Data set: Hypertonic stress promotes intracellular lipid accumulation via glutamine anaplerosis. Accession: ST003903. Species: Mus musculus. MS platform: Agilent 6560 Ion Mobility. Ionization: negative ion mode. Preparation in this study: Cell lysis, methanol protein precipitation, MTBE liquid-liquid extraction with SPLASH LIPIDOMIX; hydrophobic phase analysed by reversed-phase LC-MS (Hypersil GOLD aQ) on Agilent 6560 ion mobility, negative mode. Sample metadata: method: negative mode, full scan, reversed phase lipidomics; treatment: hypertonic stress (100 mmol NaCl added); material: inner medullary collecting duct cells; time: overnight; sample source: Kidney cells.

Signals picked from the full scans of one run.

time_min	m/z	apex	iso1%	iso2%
12.73	351.006	8.2e3	-	-
12.73	673.036	8.1e3	-	-
12.73	689.040	8.0e3	-	-
12.73	437.018	8.0e3	-	-
12.75	1544.102	2.0e4	85	49
12.75	665.608	2.0e4	53	-
12.75	770.537	1.5e4	60	-
12.75	789.543	1.5e4	-	-
12.75	1629.126	9.2e3	-	-
12.75	735.651	8.5e3	-	-
12.75	363.008	7.9e3	-	-
12.75	589.557	7.7e3	-	-
12.77	758.529	1.2e4	-	-
12.78	367.358	1.4e4	-	-
12.80	1526.096	1.1e4	-	-
12.82	1488.082	2.2e4	99	-
12.82	1454.068	1.7e4	87	-
12.82	1539.137	1.6e4	139	106
12.83	1589.179	1.9e4	95	-
12.83	1464.058	1.3e4	-	-
12.83	789.558	1.3e4	-	-
12.85	1527.141	2.0e4	100	-
12.86	1484.039	1.5e4	99	-
12.86	1554.190	1.4e4	-	-
12.86	833.577	1.3e4	-	-
12.86	1525.090	1.2e4	-	-
12.86	1487.127	1.1e4	-	-
12.86	834.563	9.1e3	-	-
12.86	1618.195	8.4e3	79	-
12.86	1412.049	8.0e3	84	-
12.88	708.545	2.3e4	-	-
12.88	1462.153	2.3e4	85	43
12.88	795.590	1.8e4	-	-
12.88	1438.060	1.5e4	93	-
12.88	1433.073	1.5e4	93	45
12.88	1427.098	1.3e4	94	51
12.88	1459.088	7.9e3	95	-
12.90	1495.110	1.8e4	-	-
12.90	1585.075	1.8e4	99	-
12.90	1465.069	1.3e4	-	-
